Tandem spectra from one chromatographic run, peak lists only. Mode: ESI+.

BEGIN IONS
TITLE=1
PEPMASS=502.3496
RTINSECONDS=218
500.3334 42
486.3307 30
485.3326 100
467.3288 21
365.2538 17
311.2129 15
298.0669 15
296.1822 18
265.1350 16
260.0638 15
195.1345 17
191.1223 17
178.1175 32
133.0831 43
117.0919 21
103.0738 55
89.0768 20
89.0588 28
END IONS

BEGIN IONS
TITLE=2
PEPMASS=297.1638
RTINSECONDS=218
295.1951 63
281.1669 30
279.1599 82
258.2535 27
257.2441 27
257.0305 25
251.1846 25
251.1617 46
241.9441 34
239.2345 30
234.1540 58
233.1533 100
197.1131 29
195.1146 30
182.1086 29
176.1481 27
125.0565 29
121.1003 31
END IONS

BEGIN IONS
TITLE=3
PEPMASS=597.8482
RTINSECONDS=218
596.2828 25
595.3311 70
595.2770 29
575.1078 25
560.3356 29
443.1872 23
437.1866 27
327.1955 27
313.6908 24
273.1266 25
255.2074 22
250.9391 27
191.0904 28
177.1129 100
155.0424 29
133.0850 66
103.0391 63
87.0444 56
END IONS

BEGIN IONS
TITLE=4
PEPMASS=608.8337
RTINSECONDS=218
597.3429 20
522.2747 21
516.8074 22
474.2580 20
401.1529 20
347.1891 21
278.1335 24
256.1337 20
245.0864 26
222.1355 21
201.1125 21
177.1137 54
175.0813 24
133.0840 52
120.0247 28
103.0401 100
89.0609 59
87.0468 31
END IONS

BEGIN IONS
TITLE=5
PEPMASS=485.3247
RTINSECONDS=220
482.3778 42
476.2389 35
469.2653 36
437.3036 46
309.1933 44
295.6830 49
285.1142 36
277.0976 59
242.2082 37
223.1565 41
191.1225 44
179.0729 35
177.1103 43
132.1031 58
130.0882 41
129.0893 36
99.9830 45
87.0447 100
END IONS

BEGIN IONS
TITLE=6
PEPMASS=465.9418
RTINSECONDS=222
460.2830 14
452.9544 16
353.2236 19
276.1547 18
265.1667 18
232.1248 26
222.1394 14
221.1395 45
219.1233 16
210.1125 18
199.1235 17
188.1024 21
177.1119 79
134.0871 21
133.0856 100
131.0701 19
117.0882 14
89.0582 62
END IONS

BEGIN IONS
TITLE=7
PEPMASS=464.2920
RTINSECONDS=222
394.2215 8
364.2107 8
309.1833 11
249.0459 8
243.1446 9
221.1410 16
215.1100 7
205.0844 7
177.1106 50
175.0991 8
166.0896 11
155.0925 9
147.1177 7
133.0856 100
131.0687 9
124.0760 13
101.0559 8
89.0587 27
END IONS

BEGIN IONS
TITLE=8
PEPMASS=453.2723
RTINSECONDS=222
415.2495 23
315.1795 17
314.0521 14
309.1862 24
308.2681 14
307.1758 14
300.0259 14
299.2107 14
265.1613 20
199.1329 14
177.1129 59
175.0903 13
168.1088 21
166.0867 13
147.0788 18
133.0850 86
121.1035 19
89.0584 100
END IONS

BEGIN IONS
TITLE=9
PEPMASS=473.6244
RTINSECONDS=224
436.2582 19
349.1792 12
265.1557 22
243.1412 12
241.8271 13
227.1358 14
225.1377 14
221.1374 47
199.1233 30
188.0997 18
178.1132 22
177.1138 75
134.0879 19
133.0843 92
117.0548 12
103.0610 15
103.0389 20
89.0604 100
END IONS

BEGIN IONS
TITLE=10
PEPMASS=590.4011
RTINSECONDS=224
588.4086 42
587.3563 35
579.3307 35
574.3846 79
573.3862 100
549.2047 38
542.7816 28
522.7977 43
439.3063 29
394.6941 27
393.2134 28
389.1622 29
388.0854 28
262.9624 28
228.1165 36
206.0885 33
177.1070 46
133.0827 64
END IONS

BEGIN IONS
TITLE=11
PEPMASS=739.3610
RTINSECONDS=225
739.3562 21
737.4926 12
737.4402 18
737.4041 19
736.9103 40
736.4175 100
729.6372 16
685.0497 11
325.1212 11
263.1389 16
237.0747 55
228.1195 12
211.1683 12
198.1151 11
193.0457 30
181.0749 13
133.0825 16
89.0590 14
END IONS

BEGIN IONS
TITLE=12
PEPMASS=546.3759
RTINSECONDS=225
544.3783 39
529.3689 100
497.2198 33
496.9735 31
376.2633 32
335.0760 33
290.1828 38
251.1403 35
249.1728 38
239.1603 46
228.0359 32
191.1284 67
183.1023 31
148.1136 35
148.1022 35
133.0867 61
133.0627 34
101.0586 36
END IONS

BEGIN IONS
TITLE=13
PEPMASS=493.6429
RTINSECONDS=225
489.2701 12
484.2914 8
454.7642 9
439.2526 10
265.1610 11
221.1407 11
218.1062 10
210.1136 7
178.1133 8
177.1115 67
166.0885 17
146.0919 20
145.0187 8
133.0863 100
131.0685 10
90.0639 8
89.0608 66
87.0415 11
END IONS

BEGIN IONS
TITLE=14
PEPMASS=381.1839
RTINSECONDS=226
379.1619 11
365.1714 9
345.1667 27
335.1840 21
333.1730 9
329.6581 8
328.1452 8
319.1903 12
317.1806 20
271.1654 8
257.1507 8
243.1810 11
237.1090 12
205.0656 9
192.1072 25
191.1071 100
147.0772 8
133.0849 12
END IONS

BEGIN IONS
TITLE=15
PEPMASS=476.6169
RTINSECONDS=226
460.2499 27
453.1413 27
433.0325 23
390.1142 34
325.7027 26
243.1574 40
222.1136 30
221.1342 100
218.1293 25
215.0108 35
199.1175 23
177.1125 40
147.0335 24
134.0891 24
133.0829 68
103.0748 50
89.0591 65
87.0352 35
END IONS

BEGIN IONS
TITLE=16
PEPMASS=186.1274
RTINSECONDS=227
186.1292 100
181.1224 13
163.9412 10
163.1185 27
151.1108 11
145.1039 77
127.0935 37
89.0456 14
75.0220 10
END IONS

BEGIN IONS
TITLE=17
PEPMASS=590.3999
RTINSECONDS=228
588.8095 43
588.2654 55
583.9961 47
577.6642 71
575.3795 44
575.3541 52
573.3730 100
552.2864 55
552.0773 40
530.3716 41
386.9982 51
382.1410 43
303.1007 39
299.0486 43
205.1054 49
133.0859 56
89.0576 42
87.0459 61
END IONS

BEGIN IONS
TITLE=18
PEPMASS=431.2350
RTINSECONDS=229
325.1327 7
287.1953 6
281.1042 6
268.9076 7
239.1316 5
237.0790 17
235.1147 7
228.1207 18
226.0997 7
209.1137 8
193.0850 6
193.0483 100
189.0451 5
164.9848 6
149.0193 24
133.0888 6
127.0737 5
102.0673 7
END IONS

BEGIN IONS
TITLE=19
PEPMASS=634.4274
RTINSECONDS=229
634.4346 100
632.4166 18
617.4140 27
616.2703 16
557.6406 18
461.0895 15
394.9397 15
351.2309 23
325.1053 17
317.1794 17
262.9951 15
262.1487 24
244.1535 21
228.1171 18
177.1082 30
162.0922 17
146.0917 16
133.0850 21
END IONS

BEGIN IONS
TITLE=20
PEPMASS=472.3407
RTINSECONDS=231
472.3414 42
470.3254 26
456.3287 40
455.3268 100
437.2406 23
291.2112 27
255.0485 28
232.0794 23
228.1180 45
219.1562 52
193.0487 23
176.0707 23
163.0645 39
162.1150 32
117.0894 33
115.0778 34
103.0794 27
87.0492 24
END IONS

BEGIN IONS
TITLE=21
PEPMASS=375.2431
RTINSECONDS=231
375.2423 26
373.2820 3
373.2504 2
373.1895 4
335.1617 2
333.0629 2
299.1006 3
278.1109 4
277.1758 3
244.2184 5
243.2149 12
242.2105 100
223.1316 3
221.1086 3
205.0832 3
198.1309 3
169.0828 4
103.0750 3
END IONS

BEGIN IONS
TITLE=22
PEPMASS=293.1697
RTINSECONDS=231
293.1693 62
288.1927 14
287.8889 14
277.1252 17
256.8934 19
248.1669 25
247.2024 14
247.1716 100
232.0880 20
231.0809 12
229.1544 14
209.9558 18
203.0891 56
201.1651 13
157.0473 39
135.1156 18
127.0340 15
123.0831 21
END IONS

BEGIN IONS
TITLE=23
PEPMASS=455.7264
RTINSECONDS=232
453.2059 10
389.0872 7
363.6994 6
309.1864 10
290.0175 7
250.1103 8
237.0753 23
228.1157 7
194.1320 8
193.0472 100
188.0983 8
183.1786 7
174.0799 7
133.0859 11
115.0731 7
110.0355 9
98.0588 7
89.0580 14
END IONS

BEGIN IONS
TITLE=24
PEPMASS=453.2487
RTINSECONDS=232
428.2826 18
353.2243 25
287.1258 16
271.1995 22
264.1612 20
238.0818 17
237.0800 35
228.1175 28
205.1461 17
193.0482 100
177.1087 22
149.0170 18
147.1001 21
133.0875 20
104.0671 16
103.0750 25
103.0353 16
89.0574 50
END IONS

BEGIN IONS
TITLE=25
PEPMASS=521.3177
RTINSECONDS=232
502.3279 28
444.9875 34
429.7655 25
347.7090 24
327.1379 24
326.0985 24
323.2002 19
284.1937 25
275.0345 30
243.1092 32
229.1407 24
228.1207 100
220.1758 29
217.1029 26
213.1600 23
190.1172 24
187.1449 28
90.0624 31
END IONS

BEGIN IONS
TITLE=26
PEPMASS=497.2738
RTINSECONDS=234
491.2546 16
489.2621 6
488.7639 15
331.1561 6
325.1099 5
306.1318 5
276.1452 4
265.1646 5
237.0771 37
228.1305 5
210.1193 6
194.0518 11
193.0469 100
149.0224 6
142.0901 5
133.0863 10
89.0592 5
81.0713 5
END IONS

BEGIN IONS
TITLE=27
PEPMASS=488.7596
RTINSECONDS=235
487.2202 15
471.3154 10
470.3063 7
460.2168 7
458.2560 6
413.1802 7
325.1233 14
286.0766 6
237.0759 22
194.9649 7
194.0539 15
193.0498 100
192.1335 6
177.1082 9
175.0961 8
149.0233 15
133.0833 22
103.0748 7
END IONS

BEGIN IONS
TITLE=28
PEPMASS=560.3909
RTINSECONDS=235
544.3828 42
543.3757 100
466.2492 38
372.2467 27
356.1612 32
313.1155 29
307.2153 32
282.1872 27
237.0732 30
228.1193 86
205.1362 61
177.1107 55
175.1676 29
161.1147 36
134.0879 47
133.0832 62
103.0756 32
103.0383 32
END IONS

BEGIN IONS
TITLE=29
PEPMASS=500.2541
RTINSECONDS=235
497.2744 5
491.2429 7
480.2573 8
372.6719 6
328.1432 5
325.1272 6
293.1856 5
281.1138 6
265.1689 7
237.0742 25
194.0592 8
193.0488 100
193.0212 6
177.1111 15
161.1132 8
149.0198 16
133.0849 26
89.0603 6
END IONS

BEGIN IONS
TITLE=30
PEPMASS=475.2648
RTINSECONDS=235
475.2686 43
465.2941 42
441.2670 56
397.2526 59
348.1882 44
265.1648 80
238.0797 74
233.0681 52
221.1383 55
194.0550 49
193.0507 72
188.1024 47
177.1086 45
149.0228 56
133.0837 100
131.0869 46
131.0691 93
89.0681 45
END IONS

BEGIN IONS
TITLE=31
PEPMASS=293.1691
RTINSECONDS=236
293.1700 25
291.1447 7
289.1998 9
249.1826 9
248.1707 22
248.1509 11
247.1677 100
242.0214 7
230.1606 25
229.1588 52
219.1691 17
211.1483 20
191.9787 9
183.0641 7
182.1044 9
177.0848 9
173.0950 11
120.0861 7
END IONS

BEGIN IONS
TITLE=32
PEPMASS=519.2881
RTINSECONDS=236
516.3813 6
513.7664 10
513.2643 10
511.7868 9
510.7869 26
499.3463 15
350.1631 7
300.9917 6
298.6896 5
237.0728 51
232.1263 5
194.0510 14
193.0491 100
177.1127 8
175.0931 7
149.0294 6
133.0825 11
89.0605 9
END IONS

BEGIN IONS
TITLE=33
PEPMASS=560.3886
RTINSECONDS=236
558.3591 81
557.2410 37
544.3733 82
543.3877 99
524.2537 52
467.3148 47
396.1180 39
379.2479 55
314.1693 52
291.1524 50
233.1763 41
219.1527 80
193.0426 42
175.1021 67
147.0943 40
133.0869 100
107.0664 46
89.0606 91
END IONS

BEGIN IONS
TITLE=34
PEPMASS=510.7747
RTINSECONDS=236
509.2304 8
343.1363 4
330.0773 4
265.1648 5
262.1106 4
238.0760 9
237.0762 40
228.1221 5
219.1141 4
210.1111 4
194.0529 15
193.0484 100
177.1121 9
149.0210 11
133.0857 10
115.0729 4
110.0343 4
87.0426 13
END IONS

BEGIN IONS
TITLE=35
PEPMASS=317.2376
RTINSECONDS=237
317.2405 89
315.1572 5
271.2336 2
271.2117 2
199.1869 9
198.1845 100
END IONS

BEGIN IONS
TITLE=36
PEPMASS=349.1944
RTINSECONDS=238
349.1983 26
333.2070 11
332.1915 20
331.1887 100
324.1663 5
315.1909 7
313.1834 6
303.2050 11
285.1832 19
273.1420 13
267.1681 6
257.1894 12
252.9209 5
242.1622 6
229.1662 5
227.1385 7
209.1303 8
141.0916 5
END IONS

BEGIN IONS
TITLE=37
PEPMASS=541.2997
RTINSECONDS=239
533.2982 27
532.7917 24
521.2667 11
427.1602 12
390.1882 12
379.1414 15
295.1534 12
281.0948 22
271.1677 14
239.0871 12
238.0807 23
237.0750 48
229.1261 14
222.1682 12
193.0480 100
177.1115 22
133.0859 34
89.0584 20
END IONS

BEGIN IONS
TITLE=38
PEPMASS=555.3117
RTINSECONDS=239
517.3190 4
489.5030 5
458.5550 4
441.1416 5
416.2068 3
325.1242 4
265.1606 4
261.1590 4
237.0757 16
228.1201 7
219.1386 3
219.0663 4
194.0526 4
193.0475 100
149.0233 5
133.0856 22
89.0586 5
87.0459 9
END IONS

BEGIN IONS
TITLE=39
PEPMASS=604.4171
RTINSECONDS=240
602.4116 100
585.3456 42
506.5532 46
491.2510 47
453.3048 50
353.2046 45
345.2127 44
325.1238 45
303.0009 40
296.1426 42
284.1266 63
261.1599 40
249.1690 49
228.1169 40
194.1094 40
193.0468 58
191.1351 62
133.0826 69
END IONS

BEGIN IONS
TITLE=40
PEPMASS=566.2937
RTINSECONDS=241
564.3283 13
563.3533 9
557.2880 10
532.5350 8
479.7602 8
369.1529 13
353.2192 9
325.1291 16
255.1089 9
238.0764 17
237.0749 66
221.1376 29
194.0538 29
193.0500 100
177.1109 26
166.0853 8
133.0869 19
89.0587 12
END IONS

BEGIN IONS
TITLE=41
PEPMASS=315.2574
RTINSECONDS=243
313.1585 4
297.9521 4
278.1757 3
271.2225 3
261.1451 4
259.1292 4
253.2014 6
241.1193 4
226.1722 7
215.0718 4
213.1978 6
212.2381 4
212.2002 100
198.1723 4
197.1283 4
195.1012 5
169.0945 4
149.1020 6
END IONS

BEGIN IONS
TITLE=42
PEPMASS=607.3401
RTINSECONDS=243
598.8265 7
569.7411 7
369.1536 11
363.1655 8
350.1741 7
338.1740 7
325.1279 11
303.1385 7
255.1478 7
237.0738 32
221.1364 9
217.1172 10
193.0485 100
177.1065 20
175.0967 7
154.0606 8
103.0404 9
89.0598 19
END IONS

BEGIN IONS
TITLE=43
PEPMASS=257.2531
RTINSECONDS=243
257.2570 100
239.2365 10
221.1544 10
220.0739 16
214.1491 3
213.2034 12
213.1362 5
212.1993 73
211.0837 11
197.0804 11
177.1618 14
151.0747 8
113.9702 15
107.0851 17
END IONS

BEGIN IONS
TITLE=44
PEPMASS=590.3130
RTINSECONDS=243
587.2762 14
518.2006 13
504.2745 11
482.2477 11
413.1729 11
369.1759 13
317.1591 13
284.1521 17
281.1089 22
275.1331 10
237.0756 41
221.1397 22
193.0482 100
187.1018 13
149.0182 17
133.0819 16
131.0544 11
103.0366 11
END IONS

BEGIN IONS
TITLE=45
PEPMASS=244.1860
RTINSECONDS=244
227.1830 24
226.1776 100
208.1678 3
185.1859 4
183.1737 2
181.1640 5
180.1754 15
163.1447 10
139.1496 2
128.1036 3
114.0904 3
97.1019 7
END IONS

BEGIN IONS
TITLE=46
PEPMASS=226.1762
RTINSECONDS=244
226.1782 100
209.0511 16
208.2072 23
208.1680 10
199.1896 16
198.1895 18
198.1660 28
185.9481 12
184.2036 20
165.1285 8
147.1141 13
131.0798 24
93.0700 11
END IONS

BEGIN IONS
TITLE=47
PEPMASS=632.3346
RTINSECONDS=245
632.3404 22
630.3624 8
629.8557 15
621.3572 8
326.1347 8
325.1247 22
281.0987 15
266.1732 12
265.1662 10
264.1238 8
238.0744 13
237.0760 37
194.0528 22
193.0480 100
177.1100 16
149.0233 15
133.0857 17
89.0649 13
END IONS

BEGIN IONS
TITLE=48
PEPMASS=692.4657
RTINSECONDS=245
692.4755 100
690.4021 27
674.3496 19
655.1146 25
646.3412 26
615.9920 23
517.7688 28
482.3049 21
469.0282 21
452.1823 21
373.2685 19
285.1900 21
253.1629 25
221.1362 21
191.1234 24
177.1090 33
149.0938 21
133.0825 29
END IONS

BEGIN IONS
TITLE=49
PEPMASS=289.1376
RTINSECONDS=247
271.2064 8
271.1318 22
255.1589 12
245.9156 11
244.1400 59
243.1342 77
238.9839 24
220.0106 26
195.1202 20
187.0760 51
185.0934 20
174.0652 12
173.0533 24
161.0581 100
133.0988 26
END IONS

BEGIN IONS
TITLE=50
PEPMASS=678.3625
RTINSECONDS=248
678.3568 17
676.3538 14
667.8494 15
369.1501 15
361.2208 13
353.2260 17
325.1277 19
282.1047 18
238.0769 13
237.0714 50
235.1020 15
221.1391 25
199.1256 14
193.0478 100
149.0281 17
133.0864 48
103.0394 15
89.0588 18
END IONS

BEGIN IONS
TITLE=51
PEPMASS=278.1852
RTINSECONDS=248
278.1892 100
234.1406 11
233.1308 32
223.9595 3
216.0894 3
205.0975 4
204.0930 3
192.0918 4
191.0801 6
178.0738 3
173.1362 4
163.0380 3
149.0166 3
117.0707 3
106.0753 5
105.0704 7
98.9811 4
91.0513 5
END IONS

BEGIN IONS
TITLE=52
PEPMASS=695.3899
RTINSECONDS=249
695.3982 100
693.3049 31
546.2711 27
471.7923 21
372.1803 24
369.1539 43
349.1966 27
348.1347 22
281.0945 34
252.1675 20
237.0733 55
232.0770 25
194.0538 25
193.0468 53
191.0921 21
156.0782 25
134.0876 21
133.0837 63
END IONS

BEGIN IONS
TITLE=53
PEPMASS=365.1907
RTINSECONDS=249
349.2076 35
348.2115 100
347.1831 51
331.1861 44
321.2073 28
316.1986 86
301.2022 30
291.2123 28
285.1476 30
284.1902 30
255.1706 60
253.1972 31
245.1555 34
237.1123 28
215.1383 28
211.1464 33
211.0988 34
162.1021 30
END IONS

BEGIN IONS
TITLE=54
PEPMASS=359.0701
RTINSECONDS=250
341.0701 34
339.2006 5
324.2258 5
319.1959 7
317.1722 5
317.0426 8
313.1953 6
297.0420 8
271.0243 8
269.0377 5
268.0855 5
251.0991 7
195.0495 5
194.0552 14
193.0491 100
189.0970 5
149.0210 13
111.1206 6
END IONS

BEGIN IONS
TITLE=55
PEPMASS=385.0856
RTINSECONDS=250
375.1899 18
351.2005 28
350.2075 32
349.1959 100
349.1418 18
347.1866 19
341.0726 22
321.2000 32
306.2070 20
296.1512 22
293.0580 24
285.1888 33
277.2176 27
261.1533 24
257.1863 91
194.0478 22
193.0509 69
159.0462 20
END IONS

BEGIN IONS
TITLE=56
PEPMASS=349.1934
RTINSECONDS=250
347.1760 14
333.1917 17
331.1907 44
311.2116 13
303.1908 23
301.1780 13
295.2244 14
290.1855 11
285.1817 29
285.1510 11
285.1190 15
258.1962 32
257.1881 100
229.1219 19
213.1295 15
179.1407 17
173.1137 23
171.1151 22
END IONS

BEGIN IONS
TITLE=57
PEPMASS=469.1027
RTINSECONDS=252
469.1076 100
467.2782 8
453.3203 15
453.3004 16
452.2617 7
438.2274 8
309.1896 8
228.1199 7
227.1160 7
218.1005 11
191.1270 8
177.1087 13
176.0963 11
149.0173 7
133.0864 40
107.0825 10
93.0677 7
89.0813 12
END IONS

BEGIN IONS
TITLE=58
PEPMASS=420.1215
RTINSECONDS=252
394.9189 40
386.2047 36
386.1076 40
385.0957 34
379.1879 40
370.0041 31
362.9964 29
359.0732 31
329.1760 44
321.1441 42
306.1797 49
275.1255 40
269.0390 28
193.0478 100
191.1097 31
189.1131 32
154.0488 38
129.0528 33
END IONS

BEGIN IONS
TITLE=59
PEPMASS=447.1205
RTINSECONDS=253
431.1161 7
429.1172 100
427.1230 8
426.1223 6
386.0948 9
385.0921 39
372.2769 8
359.0741 13
350.6695 8
341.0571 13
238.0813 20
237.0748 98
194.0567 8
193.0468 44
177.1133 8
149.0342 17
133.0854 8
89.0597 18
END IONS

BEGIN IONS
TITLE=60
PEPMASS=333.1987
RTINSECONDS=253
331.0631 20
323.6894 25
315.1919 35
314.1496 18
313.0249 19
271.2068 26
270.1843 21
269.1853 100
259.1365 58
231.2030 19
227.1452 33
214.1242 20
207.1339 34
200.2063 18
199.1421 18
198.1875 44
189.1265 53
111.0759 19
END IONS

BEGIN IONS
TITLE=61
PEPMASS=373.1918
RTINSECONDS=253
373.1960 100
371.1912 13
357.2004 11
356.2194 10
355.1850 21
335.1786 18
330.1535 10
329.2095 7
329.1321 11
325.1253 11
319.2261 13
291.0883 7
287.1988 19
273.1629 15
271.1339 12
204.0848 10
200.0656 19
103.0714 11
END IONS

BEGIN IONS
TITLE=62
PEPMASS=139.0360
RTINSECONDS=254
139.0376 100
121.0298 9
98.9813 11
95.0475 15
END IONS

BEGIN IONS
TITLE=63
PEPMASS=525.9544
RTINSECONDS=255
477.2450 14
473.2471 15
387.8514 22
369.1454 25
365.6531 22
326.1251 18
325.1310 21
311.2024 15
297.1226 14
257.0854 13
237.0843 35
198.1120 16
177.1111 100
155.0971 17
149.0921 19
133.0840 89
133.0618 19
89.0566 17
END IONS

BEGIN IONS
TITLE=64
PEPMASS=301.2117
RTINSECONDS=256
301.2148 100
283.1827 10
255.2108 44
245.1546 11
239.1813 7
227.1449 10
217.1180 8
213.1609 7
213.1364 9
185.1341 16
173.1322 26
161.1396 10
152.9683 8
147.1120 11
133.0967 10
123.1143 10
101.0625 7
95.0828 8
END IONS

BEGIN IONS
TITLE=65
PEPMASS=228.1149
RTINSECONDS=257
228.1182 100
213.1606 8
206.0188 6
173.1270 12
171.1146 7
123.0794 5
113.9594 5
END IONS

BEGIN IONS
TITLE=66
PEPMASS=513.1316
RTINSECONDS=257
477.2006 16
435.2257 21
417.2572 13
293.1155 13
265.1386 14
237.1408 12
198.0860 14
178.1163 14
166.0880 14
157.0821 12
156.0688 12
155.0983 23
155.0657 13
143.1070 15
133.0839 100
129.0939 12
103.0424 13
89.0589 56
END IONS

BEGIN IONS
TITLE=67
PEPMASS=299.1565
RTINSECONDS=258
299.1599 100
297.2484 17
287.1968 15
283.1996 17
262.2048 21
254.2010 20
253.2114 15
239.1155 20
237.1850 21
225.1719 14
223.1452 26
193.0977 14
188.1262 20
169.1045 25
168.0902 15
149.1306 16
148.1151 14
98.1047 17
END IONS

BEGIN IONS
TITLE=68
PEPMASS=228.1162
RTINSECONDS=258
228.1192 100
216.0085 7
211.1409 12
207.0746 7
206.0179 4
200.9711 8
187.1202 11
171.1119 5
154.9849 2
123.1195 8
121.1020 9
113.9639 4
94.0713 12
89.0615 8
END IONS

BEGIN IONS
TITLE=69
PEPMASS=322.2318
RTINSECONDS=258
320.2228 25
304.2083 22
303.2874 21
302.2221 19
282.9002 15
278.1829 73
277.1773 100
275.1749 17
257.1934 17
245.1570 25
232.1849 22
225.1721 16
207.1292 32
193.1368 19
181.0882 18
173.1286 21
161.1283 26
159.1135 35
END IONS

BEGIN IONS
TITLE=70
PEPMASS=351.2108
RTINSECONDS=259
349.1998 100
316.2175 27
315.1961 76
298.1919 28
297.1886 32
289.2141 23
271.2133 22
256.8524 21
251.1792 22
224.1430 24
187.1159 37
183.1129 21
165.0876 35
151.0788 23
147.1158 29
139.9948 21
121.0991 31
95.0854 23
END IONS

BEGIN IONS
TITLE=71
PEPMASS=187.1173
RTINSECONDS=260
187.1173 100
133.1219 13
127.0923 13
118.9456 15
END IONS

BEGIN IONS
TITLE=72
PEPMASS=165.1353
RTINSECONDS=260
165.1360 62
139.1293 14
138.1260 100
137.1054 14
113.9617 12
111.1173 66
96.0830 95
82.0651 14
END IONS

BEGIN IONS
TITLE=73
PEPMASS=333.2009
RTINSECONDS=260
333.2047 100
331.1907 99
316.1991 37
315.1972 48
295.1318 21
289.2071 31
288.1916 20
271.2090 47
269.1919 38
254.1629 34
251.1333 24
241.1903 29
239.1361 31
203.1079 30
203.0865 20
171.0781 30
159.1166 28
91.0588 32
END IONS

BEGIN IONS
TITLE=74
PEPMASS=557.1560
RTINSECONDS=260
557.1532 41
391.2028 14
354.1992 13
325.1235 23
315.6572 14
307.8196 16
233.0724 18
230.1588 16
228.1203 39
227.0854 17
199.1284 15
177.1095 24
169.1067 16
155.0992 14
147.1017 15
134.0908 14
133.0862 100
89.0588 26
END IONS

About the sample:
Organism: Homo sapiens
MS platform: maXis
Preparation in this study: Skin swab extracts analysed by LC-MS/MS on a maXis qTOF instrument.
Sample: material: skin swab extract
Project: skin swabs
Tags: skin swabs, lesions
